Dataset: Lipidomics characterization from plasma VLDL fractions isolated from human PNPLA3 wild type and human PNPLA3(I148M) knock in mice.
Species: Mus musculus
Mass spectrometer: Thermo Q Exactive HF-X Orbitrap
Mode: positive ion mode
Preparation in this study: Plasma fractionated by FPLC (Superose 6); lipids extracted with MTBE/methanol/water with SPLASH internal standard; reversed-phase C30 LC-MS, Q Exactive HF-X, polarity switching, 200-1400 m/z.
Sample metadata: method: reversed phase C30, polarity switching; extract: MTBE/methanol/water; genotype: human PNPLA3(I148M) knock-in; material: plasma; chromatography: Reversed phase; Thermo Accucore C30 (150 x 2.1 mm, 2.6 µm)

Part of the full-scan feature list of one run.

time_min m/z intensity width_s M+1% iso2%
20.86 1029.8812 5.0e5 6 85 -
20.86 376.3185 4.7e5 150 - -
20.91 948.8022 7.2e6 5 68 -
20.91 972.8001 8.4e5 5 87 -
20.91 953.7579 6.8e5 9 65 -
20.91 1019.8410 5.6e5 5 63 -
20.92 700.6315 1.0e6 5 - -
20.92 705.5853 5.3e5 7 32 -
20.94 922.7867 2.8e7 5 67 -
20.94 927.7419 3.3e6 6 68 -
20.94 993.8246 1.8e6 5 82 -
20.98 896.7710 5.4e6 5 59 -
20.98 974.8175 1.6e6 5 72 27
20.98 901.7265 8.5e5 5 61 -
20.98 967.8091 4.6e5 5 - -
21.00 886.7866 1.7e6 7 67 29
21.01 860.7709 4.0e6 5 57 21
21.01 369.3516 1.1e6 5 24 -
21.01 851.6798 8.4e5 7 78 26
21.01 865.7262 5.6e5 7 79 -
21.01 705.6385 5.1e5 19 - -
21.03 408.3085 1.2e6 304 - -
21.03 691.6730 6.8e5 5 53 -
21.08 929.7571 1.0e6 8 72 23
21.08 912.8022 4.7e5 6 55 -
21.10 898.7867 1.6e7 7 65 -
21.10 924.8020 8.5e6 16 65 -
21.10 903.7420 2.1e6 5 62 -
21.10 969.8236 1.1e6 5 69 -
21.10 995.8404 5.9e5 9 74 -
21.13 232.1121 4.4e5 90 - -
21.14 872.7712 5.3e6 5 65 -
21.14 950.8161 3.3e6 10 64 22
21.14 408.3684 6.8e5 428 - -
21.16 900.8376 1.9e7 4 60 18
21.16 834.7538 1.7e7 6 54 18
21.16 207.4512 2.1e6 5 17 -
21.16 850.7277 1.9e6 6 53 22
21.16 882.8257 1.4e6 6 66 -
21.16 833.7466 1.2e6 6 - -
21.16 986.9085 1.1e6 5 56 -
21.16 207.7019 1.1e6 5 - -
21.16 896.8412 9.8e5 5 88 47
21.16 925.8603 4.5e5 4 - -
21.16 647.6271 4.4e5 12 - -
21.17 829.7991 2.8e8 5 56 16
21.17 828.7931 1.8e7 6 - -
21.17 570.5470 4.5e6 5 40 9
21.17 207.4449 2.6e6 5 15 -
21.17 856.8091 1.9e6 5 65 -
21.17 872.8417 1.8e6 5 53 -
21.17 885.8237 1.6e6 5 63 14
21.17 207.6957 1.5e6 5 - -
21.17 523.4717 1.5e6 6 45 -
21.17 871.8442 1.2e6 5 - -
21.17 899.8315 1.1e6 6 - -
21.19 352.3207 6.5e5 15 - -
21.19 339.0515 4.7e5 36 - -
21.20 827.7863 6.0e5 5 - -
21.20 224.9427 6.0e5 10 - -
21.21 971.8392 6.4e6 5 64 19
21.21 822.7549 5.1e6 6 51 16
21.21 905.7572 4.3e6 5 63 25
21.21 225.2020 6.8e5 7 - -
21.21 225.4464 4.7e5 7 - -
21.21 225.4526 4.5e5 5 - -
21.23 900.8009 8.3e7 5 64 21
21.23 225.1953 8.4e5 6 - -
21.23 281.1355 5.7e5 314 - -
21.23 954.8303 5.4e5 5 - -
21.24 942.8309 1.7e6 4 38 21
21.24 917.8289 1.5e6 6 49 -
21.24 601.5185 1.3e6 6 61 -
21.24 930.8111 1.2e6 5 54 -
21.24 875.8903 1.1e6 3 - -
21.24 1031.8976 8.6e5 5 81 -
21.24 796.7399 6.8e5 4 72 -
21.24 393.3201 5.8e5 16 - -
21.24 224.9390 5.4e5 10 - -
21.26 874.7865 2.7e8 5 60 20
21.26 945.8234 1.8e7 5 65 23
21.26 879.7413 1.3e7 7 67 20
21.26 231.1088 4.0e6 524 - -
21.26 218.6914 2.4e6 5 22 -
21.26 218.6983 2.0e6 5 22 -
21.26 895.7153 1.5e6 6 58 -
21.26 218.9421 1.4e6 5 - -
21.26 941.8294 1.4e6 6 - -
21.26 575.5036 1.4e6 6 35 -
21.26 789.6833 1.2e6 283 - -
21.26 218.9490 1.2e6 5 - -
21.26 875.6890 9.3e5 4 - -
21.26 916.8322 8.9e5 5 - -
21.26 577.5186 8.8e5 7 45 -
21.26 367.3245 8.8e5 17 - -
21.26 323.2984 6.5e5 15 - -
21.27 915.8147 5.8e5 7 - -
21.27 747.5228 5.2e5 22 - -
21.29 848.7708 3.8e7 6 61 18
21.29 926.8171 9.6e6 6 68 26
21.29 995.7956 6.2e5 5 - -
21.30 853.7263 3.3e6 7 55 18
21.30 919.8060 2.8e6 6 59 25
21.30 931.7722 7.7e5 6 57 -
21.30 997.8551 7.2e5 5 59 -
21.30 785.6704 5.0e5 7 - -
21.30 399.3083 5.0e5 22 - -
21.38 723.6603 2.2e6 5 48 -
21.38 369.3515 1.3e6 4 29 -
21.38 976.8337 7.3e5 6 68 -
21.41 862.7868 2.9e6 6 63 21
21.41 867.7422 4.6e5 6 52 -
21.42 950.8181 2.8e6 6 63 -
21.42 371.2768 7.7e5 90 - -
21.45 836.7711 1.4e6 6 55 21
21.45 914.8182 9.1e5 6 56 -
21.48 924.8024 2.2e6 6 69 -
21.49 888.8025 3.7e6 6 64 21
21.49 707.6067 3.5e6 84 - -
21.49 810.7552 8.2e5 6 46 -
21.52 327.2504 2.4e6 87 20 -
21.52 953.8360 7.5e5 16 - -
21.52 679.5755 6.9e5 85 - -
21.52 413.2663 4.7e5 87 30 -
21.54 709.6135 4.9e5 17 - -
21.58 723.6602 2.2e6 5 52 -
21.58 369.3515 1.3e6 6 29 -
21.58 942.8487 5.9e5 8 - -
21.60 902.8180 4.1e7 12 64 21
21.60 926.8182 7.2e6 6 65 -
21.60 245.1244 4.4e6 750 12 -
21.60 907.7729 3.2e6 6 58 21
21.60 973.8550 2.5e6 12 62 23
21.60 311.0451 9.4e5 352 - -
21.60 257.1244 4.8e5 90 - -
21.61 213.1962 5.4e5 317 - -
21.63 876.8025 1.5e8 6 61 20
21.63 881.7574 9.2e6 6 59 19
21.63 947.8395 8.6e6 6 66 22
21.63 219.1955 1.4e6 6 21 -
21.63 603.5346 1.1e6 6 52 -
21.63 219.2024 1.0e6 5 - -
21.63 897.7324 1.0e6 6 55 -
21.63 219.4463 8.8e5 6 - -
21.63 751.5180 7.4e5 148 - -
21.63 790.6865 6.7e5 275 26 -
21.63 219.4531 6.3e5 5 - -
21.63 877.7050 5.4e5 4 - -
21.63 1033.9132 5.3e5 4 60 -
21.64 900.8025 4.2e6 6 76 -
21.64 577.5188 1.4e6 7 42 -
21.64 919.8451 7.6e5 5 - -
21.64 943.8476 7.4e5 9 - -
21.64 944.8428 7.1e5 4 51 -
21.64 932.8299 5.2e5 6 74 -
21.66 999.8709 7.0e5 7 56 -
21.66 411.3512 5.2e5 400 - -
21.67 850.7868 3.4e7 6 58 19
21.67 928.8330 1.0e7 6 71 25
21.68 855.7424 2.7e6 6 57 21
21.68 921.8234 2.3e6 5 55 21
21.68 227.1138 7.7e5 533 - -
21.68 933.7882 6.7e5 6 69 -
21.73 824.7710 7.3e6 5 56 18
21.73 829.7263 7.2e5 5 59 -
21.74 954.8489 1.0e6 5 76 36
21.74 705.6389 6.2e5 84 - -
21.82 708.6100 1.7e6 85 - -
21.82 355.2817 8.0e5 65 - -
21.83 725.6085 1.3e6 88 - -
21.85 890.8182 2.0e6 6 73 25
21.90 864.8024 1.4e6 6 60 20
21.90 944.8648 8.2e5 7 70 22
21.94 916.8335 8.7e5 12 67 31
21.94 860.8072 5.3e5 7 70 -
21.97 369.3515 7.6e5 6 28 -
21.97 838.7864 7.5e5 6 62 -
21.97 952.8336 5.6e5 5 57 -
21.98 834.7920 7.5e5 6 65 -
22.02 954.8488 8.1e5 7 69 -
22.05 904.8337 1.2e7 6 61 22
22.05 909.7889 1.1e6 6 61 23
22.05 975.8709 7.6e5 7 59 24
22.07 956.8648 2.8e6 6 70 27
22.08 255.1062 9.1e5 86 - -
22.08 928.8334 8.7e5 6 62 -
22.10 343.1727 1.9e6 87 - -
22.11 878.8180 1.1e7 6 63 20
22.11 883.7735 1.0e6 6 55 -
22.11 949.8550 7.7e5 5 71 -
22.13 930.8491 4.3e6 14 68 24
22.13 215.0791 4.7e5 63 - -
22.15 910.8269 7.6e5 4 68 -
22.17 852.8023 3.9e6 6 63 19
22.18 310.2351 6.2e5 65 - -
22.27 688.6399 4.9e5 63 - -
22.27 918.8497 4.8e5 10 75 -
22.27 517.2566 4.8e5 63 - -
22.29 721.5859 1.1e6 87 - -
22.32 369.3516 1.4e6 6 25 -
22.32 892.8335 8.2e5 7 65 19
22.32 667.6140 5.6e5 63 - -
22.32 666.6201 5.3e5 4 - -
22.33 374.3028 4.5e5 87 - -
22.34 836.8080 6.9e5 7 65 -
22.36 888.8389 8.4e5 6 73 28
22.38 866.8182 5.8e5 6 51 -
22.39 958.8803 1.2e6 6 61 23
22.39 745.6562 6.8e5 185 - -
22.42 862.8231 1.4e6 6 64 19
22.44 932.8649 3.2e6 7 66 25
22.47 985.8846 7.6e5 220 49 -
22.48 250.1778 9.7e5 88 - -
22.48 760.6667 6.0e5 85 - -
22.51 906.8493 2.9e6 7 72 21
22.53 268.1098 5.9e5 220 - -
22.53 376.3186 5.5e5 87 - -
22.54 253.0907 6.1e6 387 - -
22.54 704.6355 2.4e6 86 - -
22.54 408.3086 1.5e6 64 - -
22.54 285.1308 9.0e5 88 - -
22.54 392.3135 4.6e5 65 - -
22.55 723.6018 1.0e7 87 49 -
22.55 722.5894 4.9e5 86 - -
22.58 938.8555 6.8e5 5 58 31
22.60 271.1515 2.3e6 572 - -
22.60 880.8336 1.6e6 6 61 20
22.73 336.3107 5.3e5 12 - -
22.73 229.1547 4.7e5 363 - -
22.75 349.2947 1.7e6 409 21 -
22.75 864.8384 1.2e6 6 59 -
22.75 699.6041 1.0e6 292 46 -
22.75 268.0143 6.4e5 540 - -
22.75 681.4844 5.8e5 9 - -
22.75 233.2264 5.5e5 6 - -
22.75 219.2108 5.4e5 6 - -
22.75 304.2493 5.3e5 258 - -
22.75 273.2577 5.1e5 6 - -
22.75 277.1283 4.9e5 16 - -
22.75 967.8812 4.9e5 72 - -
22.75 658.6513 4.8e5 4 - -
22.75 281.1221 4.5e5 217 - -
22.76 369.3515 1.5e8 6 30 4
22.76 675.6784 3.1e7 6 50 13
22.76 338.3416 3.9e6 15 24 -
22.76 1026.9965 2.9e6 5 76 29
22.76 674.6721 2.3e6 5 - -
22.76 243.2109 1.7e6 5 18 -
22.76 215.1798 1.0e6 6 - -
22.76 746.7156 9.9e5 5 50 -
22.76 386.3776 8.7e5 6 26 -
22.76 702.6521 8.1e5 198 - -
22.76 259.2421 8.0e5 6 - -
22.76 247.2420 7.4e5 5 - -
22.76 226.1802 6.9e5 280 - -
22.76 229.1946 5.9e5 4 - -
22.76 217.1950 5.0e5 4 - -
22.76 271.2267 4.8e5 10 - -
22.76 419.3157 4.6e5 8 - -
22.78 685.6247 7.3e6 229 49 -
22.78 422.3416 4.1e6 8 31 5
22.78 322.2951 3.4e6 202 - -
22.78 228.1959 3.1e6 316 - -
22.78 305.2685 2.6e6 199 19 -
22.78 663.4541 2.0e6 8 39 17
22.78 394.3498 2.0e6 360 35 -
22.78 438.3790 1.8e6 729 - -
22.78 391.2840 1.8e6 8 30 -
22.78 984.8782 1.3e6 334 - -
22.78 257.2264 1.3e6 5 18 -
22.78 657.5933 1.2e6 196 57 -
22.78 236.1870 9.0e5 10 - -
22.78 916.8701 8.3e5 8 66 -
22.78 287.2731 8.1e5 6 - -
22.78 203.1795 7.7e5 5 - -
22.78 680.6348 7.6e5 8 - -
22.78 282.2791 6.4e5 33 - -
22.78 239.1272 5.4e5 11 - -
22.78 668.6362 5.4e5 5 - -
22.78 231.1592 4.5e5 24 - -
22.79 701.6196 1.3e7 312 53 -
22.79 681.6510 4.6e6 342 45 13
22.79 366.3214 2.8e6 561 - -
22.79 350.3263 1.4e6 221 - -
22.79 680.4808 1.2e6 9 - -
22.79 436.3574 1.1e6 10 40 -
22.79 250.9878 1.1e6 534 - -
22.79 424.3632 8.6e5 728 31 -
22.79 244.1908 7.9e5 243 - -
22.79 303.1801 7.9e5 10 - -
22.79 683.6091 7.9e5 137 47 -
22.79 270.2427 7.2e5 10 - -
22.79 718.6471 6.2e5 182 - -
22.79 333.2997 6.0e5 26 - -
22.79 669.6331 4.7e5 7 - -
22.79 521.5054 4.4e5 195 49 -
22.80 380.3371 8.1e5 626 - -
22.80 666.6591 7.8e5 281 34 -
22.80 377.3260 7.1e5 265 - -
22.80 474.3904 6.8e5 138 - -
22.80 261.2424 5.6e5 9 - -
22.80 493.4735 4.9e5 127 - -
22.82 773.6886 9.5e5 305 49 -
22.83 960.8964 6.4e5 9 82 33
22.83 838.8229 5.7e5 6 72 -
22.85 890.8551 1.1e6 6 58 23
22.89 751.5179 4.6e5 152 - -
22.89 546.2855 4.5e5 152 44 -
22.91 934.8803 7.5e5 9 69 27
22.97 215.0791 4.7e5 152 - -
23.01 310.2351 6.2e5 148 - -
23.06 908.8644 5.5e5 7 64 -
23.10 918.8863 6.4e5 9 70 -
23.19 760.6663 6.1e5 146 - -
23.22 892.8701 1.1e6 8 63 30
23.28 376.3186 5.6e5 148 - -
23.32 866.8549 4.7e5 7 67 -
23.51 213.1097 4.6e5 158 - -
23.67 205.1296 1.4e6 246 - -
23.67 255.1062 9.8e5 151 - -
23.87 725.6084 1.6e6 147 - -
24.08 267.1063 5.8e6 379 - -
24.19 443.1830 4.6e5 148 - -
24.19 213.1597 4.5e5 497 - -
24.21 299.1097 4.6e5 152 - -
24.32 254.0941 5.9e5 244 - -
24.50 1070.0575 4.6e5 188 - -
24.57 1005.8577 1.5e6 149 - -
24.57 215.1254 8.8e5 160 - -
24.57 739.5726 4.8e5 147 - -
24.70 679.5755 8.7e5 147 - -
24.78 704.6356 2.6e6 148 - -
24.78 408.3085 1.4e6 149 - -
24.78 786.6847 6.2e5 146 - -
24.79 439.3825 5.8e5 566 - -
24.92 1006.8611 1.0e6 148 - -
24.95 271.1515 2.4e6 154 13 -
24.95 343.1726 2.1e6 151 - -
24.95 705.6389 6.5e5 147 - -
24.97 723.6017 1.1e7 148 49 -
24.97 703.6314 5.9e6 148 - -
24.97 250.1777 1.0e6 149 - -
24.97 454.3741 9.6e5 494 - -
24.98 721.5859 1.1e6 148 - -
25.07 413.2661 4.4e5 149 - -
25.14 234.0973 8.0e5 792 - -
25.14 688.6398 6.2e5 148 - -
25.14 722.5894 5.4e5 147 - -
25.14 374.3028 4.7e5 149 - -
25.18 285.1308 9.6e5 155 - -
25.18 517.2565 5.9e5 147 - -
25.18 498.4003 5.3e5 269 - -
25.20 707.6066 3.8e6 148 54 15
25.20 410.3477 1.8e6 584 - -
25.27 275.1232 7.0e5 151 - -
25.30 327.2504 3.6e6 152 22 -
25.30 303.1175 1.8e6 150 - -
25.30 202.1299 1.5e6 224 - -
25.30 293.2334 6.1e5 302 - -
25.30 253.1406 5.1e5 293 - -
25.32 225.0958 5.3e6 153 8 -
25.32 209.1018 4.8e6 9 7 -
25.32 217.1047 2.8e6 153 9 -
25.32 371.2767 1.7e6 8 21 -
25.32 355.2816 1.3e6 150 23 -
25.32 206.1037 1.2e6 10 - -
25.32 253.1271 8.6e5 131 - -
25.32 213.0870 8.4e5 5 - -
25.32 399.3081 7.8e5 10 - -
25.32 226.1912 6.7e5 9 - -
25.32 443.3346 6.2e5 9 - -
25.32 415.3032 6.0e5 8 - -
25.32 255.0749 5.5e5 14 - -
25.32 341.2661 5.0e5 130 - -
25.32 277.1404 4.8e5 29 - -
25.32 297.1220 4.8e5 166 - -
25.32 279.1816 4.6e5 20 - -
25.33 239.1114 2.1e7 7 9 -
25.33 201.1346 6.7e6 7 9 -
25.33 203.1139 6.6e6 9 7 4
25.33 253.1658 4.0e6 7 13 -
25.33 213.1346 2.4e6 7 9 -
25.33 273.1668 2.0e6 9 16 -
25.33 215.1503 1.3e6 7 - -
25.33 281.1970 1.2e6 10 - -
25.33 251.1114 8.4e5 86 - -
25.33 311.1440 6.9e5 8 - -
25.33 241.0957 6.6e5 70 - -
25.33 261.1309 6.3e5 24 - -
25.33 289.1614 6.2e5 7 - -
25.33 283.1760 5.1e5 20 - -
25.33 231.1450 4.9e5 18 - -
25.33 260.1352 4.7e5 11 - -
25.33 221.1012 4.6e5 10 - -
25.33 361.2327 4.5e5 9 - -
25.34 217.1295 1.7e7 7 8 2
25.34 239.1500 5.2e6 6 11 -
25.34 229.1295 1.5e6 35 - -
25.34 208.1194 1.4e6 13 - -
25.34 253.2022 1.4e6 14 - -
